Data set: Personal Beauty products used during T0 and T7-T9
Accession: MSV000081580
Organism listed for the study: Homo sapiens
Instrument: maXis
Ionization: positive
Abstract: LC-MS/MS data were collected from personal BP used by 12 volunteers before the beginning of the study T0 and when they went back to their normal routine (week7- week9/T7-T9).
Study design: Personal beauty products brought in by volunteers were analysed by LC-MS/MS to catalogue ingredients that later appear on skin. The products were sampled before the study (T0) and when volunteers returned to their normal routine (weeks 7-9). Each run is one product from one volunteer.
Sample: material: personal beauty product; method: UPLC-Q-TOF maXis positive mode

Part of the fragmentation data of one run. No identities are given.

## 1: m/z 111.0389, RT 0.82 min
(77.9946 26)
(79.0197 44)
(87.0015 35)
(91.0416 47)
(96.0110 40)
(98.9275 36)
(98.9789 42)
(99.0119 100)
(100.0339 16)

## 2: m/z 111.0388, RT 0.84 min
(86.9997 100)
(88.0188 59)
(97.0308 99)
(99.0145 94)
(102.0401 31)
(106.0305 75)

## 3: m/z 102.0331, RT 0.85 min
(79.0162 60)
(88.0245 100)
(92.9694 32)
(97.0266 66)
(97.0403 15)

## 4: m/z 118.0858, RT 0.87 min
(108.3500 22)
(118.0868 100)

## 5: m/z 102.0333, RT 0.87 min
(88.0216 100)
(97.0168 38)

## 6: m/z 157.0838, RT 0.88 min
(137.2562 19)
(139.0765 19)
(146.4681 20)
(147.9781 18)
(157.0850 100)

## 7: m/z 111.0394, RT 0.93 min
(87.0033 100)
(97.0285 76)
(99.0150 81)
(100.0327 84)
(111.0401 76)

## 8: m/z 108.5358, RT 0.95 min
(86.9996 67)
(90.9467 42)
(96.0109 31)
(97.0285 100)
(98.0120 68)

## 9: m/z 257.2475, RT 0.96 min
(103.0749 48)
(130.0835 29)
(187.1415 39)
(214.9635 22)
(241.2143 43)
(257.2444 100)

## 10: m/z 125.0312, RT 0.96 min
(88.9294 100)

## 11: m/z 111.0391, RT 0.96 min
(79.0197 39)
(87.0015 27)
(88.0243 33)
(97.0285 40)
(99.0124 100)

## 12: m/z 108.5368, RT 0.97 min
(90.9505 67)
(93.1074 12)
(96.0129 100)
(96.0986 24)

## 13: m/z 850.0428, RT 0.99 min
(236.9644 30)
(315.9368 37)
(319.9423 39)
(349.2260 24)
(390.0021 27)
(412.9474 21)
(451.9550 29)
(480.7059 19)
(534.0417 20)
(561.9572 22)
(564.9584 20)
(583.9883 24)
(600.6753 23)
(666.7620 20)
(675.9822 23)
(694.0156 23)
(748.8759 20)
(758.0871 23)
(804.9371 20)
(806.2969 24)
(808.0033 100)
(808.9918 61)

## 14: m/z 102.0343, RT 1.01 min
(79.0163 34)
(88.0201 100)
(91.0225 24)
(97.8841 34)

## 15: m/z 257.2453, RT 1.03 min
(97.0618 38)
(122.1104 40)
(188.0182 31)
(220.9890 11)
(240.1472 100)
(257.2420 56)

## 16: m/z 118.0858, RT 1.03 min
(116.9745 28)
(118.0872 100)
(118.2011 6)

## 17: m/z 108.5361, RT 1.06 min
(81.0686 16)
(89.5078 22)
(97.5128 21)
(98.5119 100)
(99.5275 26)

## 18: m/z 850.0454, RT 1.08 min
(245.9397 29)
(256.9661 15)
(276.9781 27)
(289.1960 21)
(313.9224 15)
(393.8434 15)
(411.9301 14)
(431.9541 26)
(439.9947 15)
(449.8276 19)
(471.9505 14)
(523.9598 13)
(591.0671 13)
(675.9882 42)
(693.9843 15)
(711.5333 15)
(713.4011 17)
(717.3783 17)
(734.0118 21)
(804.9486 17)
(808.0018 100)
(809.0245 21)

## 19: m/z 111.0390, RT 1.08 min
(87.0071 74)
(88.0215 90)
(97.0246 74)
(99.0125 81)
(100.0347 100)

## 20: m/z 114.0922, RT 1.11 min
(84.5308 3)
(114.0903 100)

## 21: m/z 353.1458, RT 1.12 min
(87.0608 52)
(157.0861 45)
(173.1545 29)
(190.0491 35)
(191.0617 25)
(193.2000 43)
(207.0485 27)
(215.0364 23)
(219.0511 36)
(220.0739 34)
(237.0621 100)
(307.1472 52)
(351.1939 42)

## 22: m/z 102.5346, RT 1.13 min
(79.0179 42)
(85.0232 16)
(88.0200 100)
(97.0285 43)
(97.0461 14)

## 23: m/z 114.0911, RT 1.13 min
(114.0538 23)
(114.0919 100)
(114.1982 5)
(114.3385 9)
(114.4639 8)

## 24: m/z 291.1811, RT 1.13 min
(105.0358 20)
(111.0589 13)
(122.0357 11)
(157.0840 100)
(161.0590 20)
(179.0649 17)
(211.9458 12)
(214.8586 12)
(255.0861 12)
(275.0327 10)
(275.0722 7)
(275.2965 9)

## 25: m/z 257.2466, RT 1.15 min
(85.1002 73)
(115.1093 61)
(116.0047 73)
(119.0868 100)
(125.0630 87)
(157.0861 74)
(175.0353 53)
(177.9510 11)
(201.1499 24)
(216.0142 53)
(239.0795 36)
(239.1564 61)

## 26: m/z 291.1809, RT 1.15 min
(89.0588 25)
(101.0585 18)
(107.0733 24)
(108.9759 16)
(157.0537 23)
(157.0837 100)
(179.0692 38)
(180.0762 21)
(181.0753 24)
(194.1352 7)
(209.0731 21)
(218.8870 20)
(227.1998 10)
(230.9095 25)
(247.1633 18)
(255.1274 17)
(273.2389 17)
(275.1416 17)
(275.1779 25)
(275.2649 31)

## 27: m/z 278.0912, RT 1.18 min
(82.0255 94)
(135.0457 84)
(149.0239 100)
(158.9905 72)
(191.0608 84)
(210.9140 74)
(217.9733 96)
(218.0467 72)
(219.0628 84)
(219.1813 46)
(233.1322 71)
(236.9480 70)
(237.0642 81)
(249.0139 56)
(266.9141 93)
(274.9240 48)

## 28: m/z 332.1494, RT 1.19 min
(105.0338 30)
(125.0319 11)
(149.0598 100)
(149.1339 19)
(150.0658 21)
(288.2331 24)
(306.7814 13)
(306.9869 22)

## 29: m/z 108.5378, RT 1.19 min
(79.0179 30)
(87.0015 30)
(90.9429 22)
(98.5103 100)

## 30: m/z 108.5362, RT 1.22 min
(86.5089 23)
(88.5099 24)
(89.5077 32)
(97.5129 34)
(98.0140 19)
(98.5105 100)
(98.6764 9)
(98.7692 9)
(98.9397 20)

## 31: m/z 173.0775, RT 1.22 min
(97.1029 44)
(113.0602 27)
(122.0445 53)
(132.0064 31)
(173.0772 100)

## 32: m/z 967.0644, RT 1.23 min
(248.9133 38)
(308.8810 23)
(339.9376 43)
(394.1587 27)
(454.9306 28)
(512.9600 35)
(564.9060 31)
(655.9743 33)
(658.2930 46)
(677.9700 33)
(721.4247 36)
(721.6810 28)
(723.7599 41)
(758.8750 30)
(781.2054 28)
(789.9980 22)
(873.2069 38)
(901.3635 28)
(905.8872 26)
(922.0058 100)
(923.0040 51)
(923.2920 27)

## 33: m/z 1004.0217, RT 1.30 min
(157.0793 64)
(387.2664 4)
(494.0207 32)
(596.8514 24)
(649.0731 19)
(693.0519 27)
(707.0007 35)
(747.7226 24)
(749.3107 28)
(762.4060 41)
(859.5848 24)
(931.9747 31)
(943.9846 100)
(944.0612 29)
(944.9750 28)
(946.0099 29)
(947.0007 16)
(947.2729 24)
(949.4739 43)
(966.1285 14)

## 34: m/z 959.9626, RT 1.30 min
(132.9881 31)
(404.8670 17)
(420.9887 13)
(565.9459 5)
(610.9894 12)
(617.0583 14)
(665.4275 10)
(673.1265 19)
(773.9600 17)
(778.5350 24)
(825.9860 13)
(871.4218 17)
(881.6983 14)
(916.8337 23)
(929.6696 17)
(943.9991 12)
(946.6824 8)
(956.4636 10)
(957.9489 22)
(958.0074 35)
(958.0997 16)
(959.9596 100)

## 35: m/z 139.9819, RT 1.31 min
(80.9415 9)
(83.0205 27)
(98.9530 26)
(102.9679 27)
(116.9637 33)
(118.0390 24)
(120.9830 24)
(121.0275 20)
(121.9742 38)
(139.9828 100)

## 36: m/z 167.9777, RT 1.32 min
(89.0606 47)
(127.0651 28)
(139.0413 46)
(144.9610 100)
(149.9653 41)
(154.9678 31)
(167.9769 83)

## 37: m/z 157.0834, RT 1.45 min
(97.0989 47)
(111.9678 31)
(116.0389 29)
(157.0813 100)

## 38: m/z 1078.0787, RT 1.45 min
(125.0296 6)
(154.0914 8)
(156.0238 5)
(157.0411 6)
(157.0826 100)
(158.0857 12)
(159.0555 6)
(244.9521 5)
(448.8873 5)
(465.1982 4)
(710.7690 5)
(944.0418 5)
(945.0377 5)

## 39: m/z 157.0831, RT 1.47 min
(107.9488 8)
(111.0777 19)
(113.0348 16)
(153.0632 19)
(157.0817 100)

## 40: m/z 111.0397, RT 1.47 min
(74.9781 100)
(88.0243 79)
(97.0265 80)
(99.0143 89)

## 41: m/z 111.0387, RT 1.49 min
(79.0144 79)
(87.0015 97)
(88.0225 100)
(91.1193 45)
(98.9867 72)
(99.0184 69)
(108.9572 79)

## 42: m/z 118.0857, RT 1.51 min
(95.3537 48)
(118.0869 100)

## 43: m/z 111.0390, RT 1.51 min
(75.0246 41)
(87.0010 36)
(88.0187 42)
(91.0263 48)
(96.0090 43)
(99.0147 100)
(100.0338 12)
(106.0345 50)

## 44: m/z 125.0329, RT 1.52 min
(88.0206 98)
(93.0249 78)
(107.9324 100)
(117.9419 56)
(125.0363 83)

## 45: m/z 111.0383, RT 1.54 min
(88.0206 79)
(91.0272 83)
(97.0246 38)
(100.0298 78)
(109.0377 100)

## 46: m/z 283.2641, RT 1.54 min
(95.0821 89)
(123.1186 70)
(145.0306 100)
(181.1609 83)
(201.1837 80)
(243.2410 100)
(248.7410 30)
(249.2554 52)
(266.2129 100)
(267.2258 78)
(283.2664 74)

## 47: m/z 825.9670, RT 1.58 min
(245.8960 50)
(252.9316 25)
(262.9341 26)
(300.0809 29)
(337.8883 44)
(343.1120 8)
(467.9124 23)
(557.1089 29)
(585.0314 29)
(595.6868 9)
(617.0836 16)
(621.3824 19)
(639.0137 19)
(693.9370 28)
(693.9894 20)
(695.9442 19)
(725.0714 26)
(748.8705 28)
(777.4766 38)
(789.8477 34)
(811.0400 23)
(825.9742 100)

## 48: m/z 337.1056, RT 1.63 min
(151.1023 14)
(232.9165 12)
(240.8501 10)
(249.0388 12)
(271.1036 12)
(291.1259 11)
(311.1377 11)
(311.1808 8)
(314.2075 11)
(319.2811 12)
(320.2836 11)
(321.2342 9)
(337.1053 100)

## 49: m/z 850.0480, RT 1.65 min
(225.9309 32)
(250.9121 26)
(313.2076 26)
(388.9818 35)
(403.0412 19)
(409.9672 31)
(411.9419 23)
(431.9582 21)
(471.9562 26)
(568.7634 35)
(575.0246 30)
(583.9496 43)
(649.2098 36)
(675.9912 26)
(764.8396 31)
(789.9869 38)
(807.9969 46)
(808.0869 34)
(808.1490 28)
(809.0215 100)
(810.0208 25)
(850.0480 51)

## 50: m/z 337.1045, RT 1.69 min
(96.0401 56)
(100.0736 58)
(260.7530 5)
(292.8789 66)
(299.1277 32)
(319.3096 51)
(337.1037 100)

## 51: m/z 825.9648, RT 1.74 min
(245.8896 30)
(259.9669 22)
(267.9053 42)
(283.9023 43)
(286.9384 30)
(293.8901 33)
(305.9218 14)
(312.9085 9)
(358.8876 34)
(364.7791 20)
(430.1503 30)
(455.3250 14)
(456.2970 20)
(543.1207 36)
(574.0143 30)
(588.7054 25)
(616.8115 26)
(670.7354 39)
(690.9651 11)
(695.9227 34)
(822.0200 24)
(825.9764 100)

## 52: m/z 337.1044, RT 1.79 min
(89.0588 29)
(115.1135 45)
(133.0867 40)
(151.0995 48)
(223.0981 21)
(239.1777 20)
(249.0827 43)
(255.8867 8)
(272.0472 13)
(272.7198 8)
(295.1764 37)
(297.2361 31)
(303.2296 24)
(305.3137 15)
(307.7083 30)
(320.2888 42)
(332.1391 36)
(337.1027 100)

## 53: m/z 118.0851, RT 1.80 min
(104.0074 8)
(118.0841 100)

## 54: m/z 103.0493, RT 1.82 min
(79.0179 52)
(97.0265 43)
(103.0494 100)

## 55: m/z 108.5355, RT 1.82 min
(87.0028 92)
(89.9616 53)
(105.0154 100)

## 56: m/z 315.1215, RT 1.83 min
(111.8396 4)
(121.1019 33)
(149.0594 100)
(150.0603 52)
(151.9952 22)
(196.8562 24)
(219.1046 30)
(231.1451 38)
(254.8955 33)
(263.3015 44)
(267.0178 47)
(270.9727 24)
(273.9259 20)
(279.1625 25)
(287.2416 29)
(313.2181 12)

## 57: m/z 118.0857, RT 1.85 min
(82.9426 28)
(118.0853 100)

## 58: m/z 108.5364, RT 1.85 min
(77.9857 46)
(78.0243 100)
(78.0630 49)
(87.0033 97)

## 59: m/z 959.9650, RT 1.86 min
(157.1210 17)
(168.0395 27)
(262.8760 12)
(298.9249 10)
(379.0172 18)
(397.4297 8)
(579.3520 14)
(581.2197 10)
(591.6470 8)
(654.7228 16)
(665.0742 9)
(701.4037 15)
(720.1548 8)
(768.7871 11)
(790.0768 9)
(790.7754 12)
(794.7944 15)
(825.9467 9)
(868.9067 10)
(958.0015 22)
(958.0512 11)
(959.9620 100)

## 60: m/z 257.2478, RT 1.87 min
(98.0691 51)
(133.0891 38)
(145.1192 15)
(194.9587 50)
(239.0395 26)
(239.1532 41)
(240.7515 24)
(257.2477 100)

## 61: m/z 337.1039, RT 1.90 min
(82.0255 54)
(142.1198 38)
(145.0163 31)
(194.0134 40)
(199.9478 31)
(291.1330 26)
(295.9046 28)
(301.9815 26)
(307.9073 38)
(315.0717 29)
(319.2813 33)
(319.3098 38)
(320.2910 44)
(321.1383 47)
(330.9557 22)
(337.1023 100)

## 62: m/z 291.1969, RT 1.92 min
(107.0692 56)
(107.1264 13)
(161.0639 100)
(179.0734 56)
(232.9288 52)
(255.1686 46)
(267.9315 37)
(272.9398 34)
(280.9891 57)

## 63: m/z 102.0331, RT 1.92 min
(79.0214 25)
(84.9645 49)
(88.0232 100)
(97.0280 58)
(100.0298 38)
